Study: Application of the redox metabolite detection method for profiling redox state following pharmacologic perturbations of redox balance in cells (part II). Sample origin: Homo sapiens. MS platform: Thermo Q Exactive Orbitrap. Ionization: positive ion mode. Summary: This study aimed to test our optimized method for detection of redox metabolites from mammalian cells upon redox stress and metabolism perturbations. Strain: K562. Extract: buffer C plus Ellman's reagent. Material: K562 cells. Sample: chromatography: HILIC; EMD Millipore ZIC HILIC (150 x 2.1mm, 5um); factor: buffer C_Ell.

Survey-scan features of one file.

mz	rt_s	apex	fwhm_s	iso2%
748.523	100	1.5e6	19	-
875.650	100	1.5e6	9	-
77.910	100	1.5e6	9	-
71.460	100	1.4e6	9	-
77.908	100	1.4e6	9	-
80.059	100	1.4e6	9	-
71.498	100	1.4e6	9	-
80.095	100	1.3e6	9	-
77.984	100	1.3e6	9	-
73.610	100	1.3e6	9	-
73.646	100	1.3e6	9	-
82.246	100	1.3e6	9	-
723.538	100	1.2e6	11	-
661.748	100	1.2e6	9	-
80.058	100	1.2e6	9	-
82.245	100	1.2e6	9	-
75.834	100	1.2e6	9	-
77.982	100	1.2e6	9	-
73.609	100	1.2e6	9	-
82.209	100	1.1e6	9	-
808.554	102	1.4e8	11	14
836.584	102	8.6e7	11	15
758.567	102	3.8e7	17	-
822.533	102	3.5e7	11	20
791.528	102	3.5e7	11	13
864.616	102	2.2e7	17	17
784.582	102	1.1e7	17	-
822.570	102	9.9e6	11	18
794.537	102	8.8e6	11	21
792.559	102	8.5e6	11	-
782.566	102	8.1e6	17	-
820.590	102	7.5e6	13	-
391.283	102	7.4e6	9	-
806.569	102	6.8e6	13	-
838.527	102	6.5e6	9	19
775.532	102	5.8e6	9	-
773.517	102	5.6e6	11	-
787.497	102	5.6e6	11	22
447.346	102	5.4e6	13	-
429.335	102	4.8e6	9	-
834.600	102	4.5e6	17	-
89.839	102	4.2e6	11	-
744.551	102	3.8e6	21	-
89.837	102	3.7e6	11	-
436.341	102	3.4e6	13	-
772.581	102	3.4e6	17	-
546.413	102	3.4e6	11	-
812.612	102	3.4e6	17	-
777.510	102	3.4e6	9	-
850.601	102	3.2e6	15	-
832.583	102	3.1e6	15	-
718.536	102	2.9e6	21	-
794.600	102	2.8e6	19	-
92.954	102	2.7e6	11	-
780.552	102	2.7e6	17	-
756.551	102	2.7e6	13	-
768.586	102	2.5e6	17	-
92.952	102	2.2e6	11	-
464.372	102	2.2e6	13	-
610.182	102	2.1e6	9	-
225.184	102	2.1e6	13	-
89.950	102	2.0e6	11	-
805.506	102	2.0e6	9	-
837.553	102	1.9e6	19	-
770.602	102	1.8e6	17	-
878.595	102	1.8e6	15	-
766.570	102	1.8e6	17	-
149.023	102	1.7e6	11	-
805.544	102	1.7e6	9	-
769.487	102	1.7e6	9	-
89.949	102	1.7e6	13	-
803.492	102	1.6e6	11	-
87.398	102	1.6e6	19	-
207.174	102	1.4e6	9	-
755.507	102	1.4e6	8	-
716.520	102	1.3e6	21	-
93.065	102	1.3e6	11	-
785.482	102	1.3e6	13	-
684.201	102	1.3e6	11	-
536.165	102	1.3e6	11	-
773.480	102	1.2e6	9	-
549.342	102	1.2e6	9	-
760.582	104	1.7e8	19	12
786.598	104	6.4e7	19	27
732.552	104	6.1e7	19	22
706.536	104	1.8e7	19	13
850.564	104	1.8e7	19	24
746.603	104	1.1e7	21	-
338.341	104	8.2e6	17	-
746.567	104	7.0e6	19	16
744.588	104	5.8e6	21	-
84.508	104	5.4e6	17	-
704.521	104	4.8e6	17	-
730.536	104	4.5e6	17	-
84.507	104	4.4e6	11	-
678.504	104	3.3e6	17	-
772.618	104	2.6e6	19	-
716.556	104	2.4e6	17	-
84.620	104	2.3e6	19	-
87.399	104	1.9e6	19	-
81.394	104	1.9e6	19	-
84.619	104	1.9e6	19	-
81.393	104	1.5e6	17	-
533.419	104	1.3e6	11	-
690.540	104	1.3e6	21	-
449.347	106	1.2e7	13	-
393.285	106	1.2e7	15	-
718.572	106	6.5e6	19	-
421.316	106	5.0e6	13	-
376.258	106	3.5e6	13	-
701.556	106	3.2e6	15	-
866.559	106	3.2e6	17	30
774.597	106	3.0e6	21	-
692.556	106	2.2e6	19	-
792.589	106	1.7e6	19	-
442.036	109	1.5e7	11	9
703.573	109	1.3e7	19	12
789.617	109	6.7e6	21	-
747.607	109	5.3e6	19	-
814.629	109	4.2e6	21	-
304.174	109	2.8e6	11	-
474.008	109	1.4e6	8	-
768.552	109	1.2e6	21	-
84.509	111	4.7e6	13	-
428.021	111	4.3e6	8	-
720.587	111	2.3e6	19	-
332.206	111	1.8e6	11	-
470.068	111	1.8e6	11	-
736.575	111	1.3e6	17	-
184.073	111	1.1e6	19	-
524.370	113	4.1e6	17	-
522.355	113	3.3e6	17	-
496.339	115	5.9e6	17	6
228.195	115	3.3e6	19	-
113.060	117	3.0e6	15	-
219.122	117	1.4e6	9	-
149.059	119	1.4e6	11	-
251.185	119	1.3e6	11	-
335.105	121	4.0e8	8	4
380.163	121	3.8e8	11	4
160.042	121	2.4e8	8	5
176.070	121	9.6e7	11	-
408.194	121	2.2e7	13	4
357.087	121	1.3e7	11	-
352.132	121	1.1e7	8	4
691.184	121	8.7e6	8	-
373.061	121	5.8e6	8	-
307.110	121	4.9e6	8	-
91.054	121	2.9e6	11	-
197.117	121	2.5e6	11	-
189.069	121	1.8e6	11	-
74.096	123	3.3e7	13	-
309.126	126	1.9e7	11	4
343.294	126	2.4e6	15	-
226.180	126	2.1e6	11	-
432.279	126	1.9e6	11	-
388.253	128	2.7e6	11	-
244.190	128	1.7e6	11	-
344.227	130	3.5e6	9	-
300.201	132	2.9e6	11	-
135.101	132	1.5e6	9	-
84.509	132	1.3e6	9	-
74.096	134	3.4e7	9	-
124.087	134	6.0e6	34	-
283.174	134	1.5e6	11	-
573.237	136	1.1e7	9	-
528.179	136	9.7e6	9	-
239.148	136	6.6e6	9	2
353.116	136	2.9e6	9	-
352.132	136	2.9e6	9	-
284.206	136	1.6e6	9	-
256.175	136	1.5e6	9	-
180.102	136	1.3e6	11	-
74.096	141	2.7e7	9	-
195.122	143	1.4e7	13	-
240.180	143	2.0e6	13	-
139.123	145	2.9e6	15	-
114.091	147	1.2e6	17	-
160.075	149	1.6e6	13	-
74.096	151	2.5e7	9	-
74.096	158	2.8e7	15	-
151.096	162	9.8e6	13	-
194.081	162	4.5e6	19	-
168.123	162	2.4e6	13	-
239.138	164	1.8e6	24	-
355.062	164	1.3e6	17	-
298.096	167	4.2e7	15	4
130.159	167	2.4e6	91	-
136.061	167	1.6e6	15	-
130.086	167	1.6e6	13	-
74.096	173	2.3e7	11	-
74.096	177	2.6e7	11	-
118.086	177	1.6e6	158	-
79.021	180	7.1e8	9	-
284.196	180	1.5e6	80	-
79.021	182	9.0e8	9	5
157.035	182	2.9e7	9	8
80.024	182	2.1e7	11	4
80.020	182	7.6e6	11	-
123.055	184	4.1e7	11	-
